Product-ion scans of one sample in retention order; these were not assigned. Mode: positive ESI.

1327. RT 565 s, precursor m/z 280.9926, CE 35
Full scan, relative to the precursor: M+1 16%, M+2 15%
faint: [149.000 212.770 236.095 237.092 238.887 254.927 267.265]
moderate: [259.755 265.092]
intense: [241.993]

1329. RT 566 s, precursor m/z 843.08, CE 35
moderate: [291.183 624.900 746.435]
intense: [519.230 704.803 712.966 729.175 729.983 747.830 770.001 787.930 814.997 824.800]

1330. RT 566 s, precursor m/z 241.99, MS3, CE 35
faint: [213.145]
moderate: [199.951 213.964 218.677]
intense: [182.952 195.929 200.984]

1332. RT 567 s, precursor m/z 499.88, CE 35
moderate: [369.046 453.037 490.142]
intense: [370.046 371.071 385.065 385.875 386.949 387.841 402.955 453.909 470.855 471.991 473.057]

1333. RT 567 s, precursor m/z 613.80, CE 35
intense: [427.092 428.936 460.255 482.790 497.392 499.566 515.855 539.189 540.722 568.133 584.412 585.075 585.871 586.539]

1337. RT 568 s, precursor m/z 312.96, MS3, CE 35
faint: [194.311 239.169 267.122 269.834]
moderate: [216.913]
intense: [198.945]

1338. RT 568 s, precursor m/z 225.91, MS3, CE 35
faint: [184.302]
intense: [185.001 202.849]

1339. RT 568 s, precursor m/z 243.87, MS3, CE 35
intense: [225.948]

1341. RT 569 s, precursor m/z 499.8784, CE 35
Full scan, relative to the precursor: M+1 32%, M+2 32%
moderate: [368.807 388.251 426.885 472.928 476.141 481.235]
intense: [370.023 371.015 384.934 385.999 386.950 402.821 404.734 453.227]

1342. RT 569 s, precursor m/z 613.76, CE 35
moderate: [475.136 499.143 517.880 541.054 582.949 585.007]
intense: [214.829 307.232 484.216 500.837 567.079 585.973 596.589 598.717]

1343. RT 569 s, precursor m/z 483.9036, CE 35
moderate: [352.907 371.949 372.820 410.080 411.291 456.774]
intense: [354.009 355.000 368.976 370.036 370.973 386.879 387.921 388.969]

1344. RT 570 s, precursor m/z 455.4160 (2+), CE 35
intense: [340.978 341.979 369.805 397.206 409.078 418.084 427.103 434.936 441.439 442.972 443.974 445.026 447.167 670.861]

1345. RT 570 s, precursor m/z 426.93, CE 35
faint: [199.033 332.664 352.701 381.208 382.899 386.125 407.281]
moderate: [313.880 330.202 330.849]
intense: [313.004]

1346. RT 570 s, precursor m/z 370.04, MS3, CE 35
moderate: [273.891 274.897 295.011 325.910]
intense: [238.920 239.807 241.042 254.925 255.971 257.036 258.697 296.996 326.979 340.092]

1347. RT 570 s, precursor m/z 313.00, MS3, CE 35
moderate: [216.802]
intense: [198.978]

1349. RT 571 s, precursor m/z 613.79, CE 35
moderate: [427.079 459.118 586.898]
intense: [214.951 443.138 498.849 500.026 557.315 566.899 567.852 572.823 577.153 586.298]

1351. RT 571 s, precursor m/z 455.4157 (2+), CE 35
moderate: [747.157]
intense: [325.780 339.113 339.997 341.148 358.972 381.159 409.067 426.954 434.900 437.101 443.694 446.942 482.793]

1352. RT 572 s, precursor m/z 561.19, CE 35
faint: [363.906 431.758 443.142 460.749 464.160 486.771 516.254]
moderate: [286.810 447.793 532.727]
intense: [444.887 446.151 447.028 514.848]

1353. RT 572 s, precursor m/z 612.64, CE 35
moderate: [444.924 498.869 499.498 519.141 536.953 557.909 567.051 583.476 597.350]
intense: [214.910 483.014 584.791 586.585 598.254]

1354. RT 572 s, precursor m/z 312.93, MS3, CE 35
moderate: [216.921]
intense: [198.961]

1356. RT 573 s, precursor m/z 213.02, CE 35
moderate: [127.107 154.897 182.958 184.944]
intense: [153.012 169.032 195.041]

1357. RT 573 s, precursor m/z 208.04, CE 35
moderate: [190.278]
intense: [130.899 152.001 167.129 187.578 195.692]

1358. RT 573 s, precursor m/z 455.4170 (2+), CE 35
moderate: [325.974 339.112 361.551]
intense: [215.085 341.035 342.066 409.268 410.149 425.395 427.089 435.306 447.096 458.512 727.816]

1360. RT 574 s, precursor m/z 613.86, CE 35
moderate: [468.031 499.048 499.955 517.037 517.783 541.036 567.180 585.498 588.937]
intense: [214.775 471.091 563.411 568.043 573.112]

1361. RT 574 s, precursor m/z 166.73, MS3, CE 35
faint: [51.278]
moderate: [148.963]
intense: [125.947]

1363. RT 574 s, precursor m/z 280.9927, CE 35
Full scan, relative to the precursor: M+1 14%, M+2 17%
faint: [256.938 257.704]
intense: [239.792]

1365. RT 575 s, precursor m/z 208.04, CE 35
intense: [148.077 166.922 190.375]

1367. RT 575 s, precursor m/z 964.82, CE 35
faint: [738.800]
moderate: [314.060 462.102 524.862 690.951 718.752 720.627 734.856 941.125]
intense: [834.787 848.684 850.842]

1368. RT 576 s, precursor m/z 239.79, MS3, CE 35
moderate: [216.902]
intense: [198.931]

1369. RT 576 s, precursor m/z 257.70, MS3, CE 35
intense: [188.828 234.505]

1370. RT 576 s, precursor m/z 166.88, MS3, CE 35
intense: [125.824]

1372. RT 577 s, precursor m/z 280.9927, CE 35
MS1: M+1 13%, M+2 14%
moderate: [257.570]
intense: [239.871]

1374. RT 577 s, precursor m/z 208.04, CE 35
moderate: [164.100 184.562]
intense: [166.811 187.654 195.815]

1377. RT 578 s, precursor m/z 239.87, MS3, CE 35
moderate: [216.704]
intense: [198.925]

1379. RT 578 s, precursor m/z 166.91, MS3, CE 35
faint: [148.967]
intense: [125.887]

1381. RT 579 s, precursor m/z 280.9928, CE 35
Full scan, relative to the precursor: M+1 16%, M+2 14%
moderate: [257.550]
intense: [239.804]

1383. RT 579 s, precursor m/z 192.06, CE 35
intense: [156.058 166.235 167.431 171.020]

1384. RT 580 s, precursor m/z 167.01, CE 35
faint: [143.801 146.308]
intense: [125.832]

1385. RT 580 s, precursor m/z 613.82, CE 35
moderate: [458.910 518.086 539.763]
intense: [215.001 427.965 499.045 501.705 518.808 550.021 557.182 567.001 567.831 584.558 596.778]

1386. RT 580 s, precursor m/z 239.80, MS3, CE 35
moderate: [216.770]
intense: [198.897]

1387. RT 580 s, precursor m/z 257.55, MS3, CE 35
intense: [72.152 200.166]

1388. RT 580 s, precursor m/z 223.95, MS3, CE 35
intense: [182.923 200.885]

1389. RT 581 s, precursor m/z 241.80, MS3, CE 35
faint: [178.247]
intense: [223.902]

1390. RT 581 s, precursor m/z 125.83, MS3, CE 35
intense: [84.729]

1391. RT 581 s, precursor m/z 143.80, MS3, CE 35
intense: [126.107]

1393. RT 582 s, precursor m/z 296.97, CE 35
faint: [147.095 253.250 278.779 282.165]
moderate: [200.838 251.176 268.964 272.877 277.338 285.099 285.933 288.109]
intense: [182.981 255.778]

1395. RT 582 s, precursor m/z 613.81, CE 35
moderate: [393.232 500.874 517.851 525.194 541.009 567.054 567.975 590.103]
intense: [214.944 431.067 484.128 498.983 500.048 585.868]

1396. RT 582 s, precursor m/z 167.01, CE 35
faint: [143.761 146.301]
intense: [125.837]

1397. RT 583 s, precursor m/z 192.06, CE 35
intense: [104.963 156.145 163.996 171.084]

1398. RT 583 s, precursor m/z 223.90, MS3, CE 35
faint: [218.851]
intense: [182.892 200.900]

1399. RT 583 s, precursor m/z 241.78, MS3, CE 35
intense: [223.969]

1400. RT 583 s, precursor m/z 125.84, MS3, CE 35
intense: [84.786]

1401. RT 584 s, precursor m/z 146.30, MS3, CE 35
intense: [125.889 134.747]

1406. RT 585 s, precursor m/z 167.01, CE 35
faint: [143.723 146.273]
intense: [125.811]

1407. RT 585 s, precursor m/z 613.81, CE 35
moderate: [474.657 502.444 558.004]
intense: [214.927 483.354 484.061 498.839 499.804 541.038 566.898 567.874 584.678 585.901 598.306]

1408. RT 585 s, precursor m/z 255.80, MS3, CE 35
moderate: [224.129 232.793]
intense: [214.974]

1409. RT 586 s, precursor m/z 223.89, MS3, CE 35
intense: [182.897 200.895]

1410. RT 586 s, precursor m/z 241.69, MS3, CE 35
intense: [224.080]

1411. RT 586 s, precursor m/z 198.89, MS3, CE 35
moderate: [84.671]
intense: [154.908]

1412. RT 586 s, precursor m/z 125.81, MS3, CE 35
intense: [84.776]

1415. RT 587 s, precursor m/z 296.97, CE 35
moderate: [171.048 184.028 200.967 201.838 250.087 256.263 266.997 268.996]
intense: [183.063 236.831 251.260 288.247]

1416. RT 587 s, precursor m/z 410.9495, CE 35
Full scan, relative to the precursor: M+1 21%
faint: [344.908 369.277 372.897 381.023]
moderate: [182.905 295.354 315.094 364.413 365.044 365.817 375.094]
intense: [297.051 383.168 383.833]

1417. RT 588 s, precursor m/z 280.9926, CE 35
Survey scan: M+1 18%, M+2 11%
faint: [178.991 180.206 182.994 197.162 211.194 258.258 270.190]
moderate: [240.110 269.040]
intense: [240.958]

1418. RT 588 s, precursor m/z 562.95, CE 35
moderate: [423.431 433.015 449.908 507.357 519.428 544.314 545.202 548.901]
intense: [446.962 447.971 448.861 516.963 534.910 550.317]

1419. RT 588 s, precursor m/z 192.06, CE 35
moderate: [170.095 171.951 174.015]
intense: [182.095]

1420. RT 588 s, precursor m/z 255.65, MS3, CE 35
faint: [209.953 227.156 232.845]
intense: [214.965]

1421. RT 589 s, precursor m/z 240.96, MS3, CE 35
moderate: [196.738]
intense: [199.275 200.044]

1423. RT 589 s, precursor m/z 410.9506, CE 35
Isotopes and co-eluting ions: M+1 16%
faint: [241.832 269.068 280.884 364.657]
moderate: [355.031 365.276 366.830 372.923 377.821]
intense: [297.010]

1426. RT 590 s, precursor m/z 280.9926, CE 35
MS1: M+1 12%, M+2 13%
faint: [181.109 237.150 254.194 265.073]
moderate: [241.225 259.712]
intense: [241.868]

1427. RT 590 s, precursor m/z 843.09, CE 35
moderate: [834.899]
intense: [459.105 460.862 604.992 695.939 713.293 720.666 728.770 730.652]

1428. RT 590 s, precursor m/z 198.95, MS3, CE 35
moderate: [171.041]
intense: [155.031]

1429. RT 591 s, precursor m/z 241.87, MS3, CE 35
faint: [214.041]
moderate: [199.969 218.742]
intense: [182.885 195.976 200.952]

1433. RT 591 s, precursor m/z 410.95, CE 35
faint: [270.951 314.119]
moderate: [295.348 297.980 308.090 339.030 344.693 353.112 365.117 375.179 398.696]
intense: [297.015 314.790 336.724]

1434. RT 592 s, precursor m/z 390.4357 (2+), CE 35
intense: [279.502 307.657 330.999 343.039 343.921 345.581 349.060 360.068 367.879 372.441 376.866 443.724 473.238 564.726]

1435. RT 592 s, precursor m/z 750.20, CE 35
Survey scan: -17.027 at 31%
intense: [559.882 620.659 637.013 650.439 675.802 693.468 706.117 721.162 727.292 734.002]

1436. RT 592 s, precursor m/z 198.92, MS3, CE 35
moderate: [84.893 170.710]
intense: [154.875]

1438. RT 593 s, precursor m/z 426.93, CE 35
faint: [199.053 331.012 350.979 352.319 370.086 382.409 398.699 399.311 414.181]
moderate: [313.990 330.255 381.431 386.010]
intense: [312.979]

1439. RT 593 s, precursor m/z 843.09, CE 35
moderate: [459.300]
intense: [572.617 589.960 629.759 713.912 722.356 728.741 729.858 733.239 768.644 770.013 786.813 814.642 820.795]

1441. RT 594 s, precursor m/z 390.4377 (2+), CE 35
moderate: [333.119 364.997 369.417]
intense: [279.067 331.072 343.958 345.251 345.969 348.869 360.854 362.134 362.808 371.797 480.068]

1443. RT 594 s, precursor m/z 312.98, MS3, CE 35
moderate: [216.900]
intense: [198.940]

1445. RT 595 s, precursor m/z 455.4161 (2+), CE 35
moderate: [339.108 377.306 409.840 427.205 443.196 444.738 581.177 682.268 713.234 787.549]
intense: [341.068 341.905 428.044 435.046]

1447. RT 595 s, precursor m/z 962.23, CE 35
faint: [474.849 581.876 588.962 734.383 840.804 847.548 915.761]
moderate: [702.725 803.953 832.368 946.410 947.835]
intense: [718.720 848.751]

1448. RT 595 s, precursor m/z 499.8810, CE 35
moderate: [369.371 388.828 402.893 454.091]
intense: [370.060 371.142 384.956 386.056 387.073 387.811 453.295 471.929 473.079 476.276]

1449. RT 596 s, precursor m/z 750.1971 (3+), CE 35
moderate: [1890.922 1905.951 1938.121 1955.521 1956.577 1964.297 1971.871 1974.461 1980.127 1994.037]
intense: [1914.651 1962.838 1967.045 1988.590]

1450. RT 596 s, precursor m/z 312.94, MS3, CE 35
faint: [267.127]
moderate: [216.768]
intense: [198.980]

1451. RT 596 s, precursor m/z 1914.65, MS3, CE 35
moderate: [1756.403 1845.745 1850.390 1861.301 1869.664 1887.962 1898.304 1901.838 1902.680]
intense: [1876.545 1896.726 1899.290 1909.227 1911.501]

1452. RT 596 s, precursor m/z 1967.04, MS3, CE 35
moderate: [1919.210 1934.713 1948.148 1951.387]
intense: [1850.417 1872.463 1879.477 1901.130 1909.361 1917.520 1923.370 1931.268 1938.251 1939.668]

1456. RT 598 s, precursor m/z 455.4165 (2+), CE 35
intense: [338.997 341.063 358.692 371.154 386.745 432.653 435.530 443.755 451.413 482.954 541.044 672.118 714.682 788.514]

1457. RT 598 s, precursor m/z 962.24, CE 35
faint: [368.783 573.109 644.681 702.865 718.828 734.514 889.980 902.183 942.290 946.601]
moderate: [589.066 832.582]
intense: [848.804]

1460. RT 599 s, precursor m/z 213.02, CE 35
faint: [149.082 201.065]
moderate: [154.956 168.943 170.009 183.190 184.796 195.077]
intense: [171.864]

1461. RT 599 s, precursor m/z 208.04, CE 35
moderate: [128.975 149.207]
intense: [167.153 192.994 196.612]

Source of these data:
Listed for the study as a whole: food metagenome, blank sample
Mass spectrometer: LTQ-FT (Thermo Fisher Scientific)
Run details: organism: food metagenome; food: Yogurt
Dataset: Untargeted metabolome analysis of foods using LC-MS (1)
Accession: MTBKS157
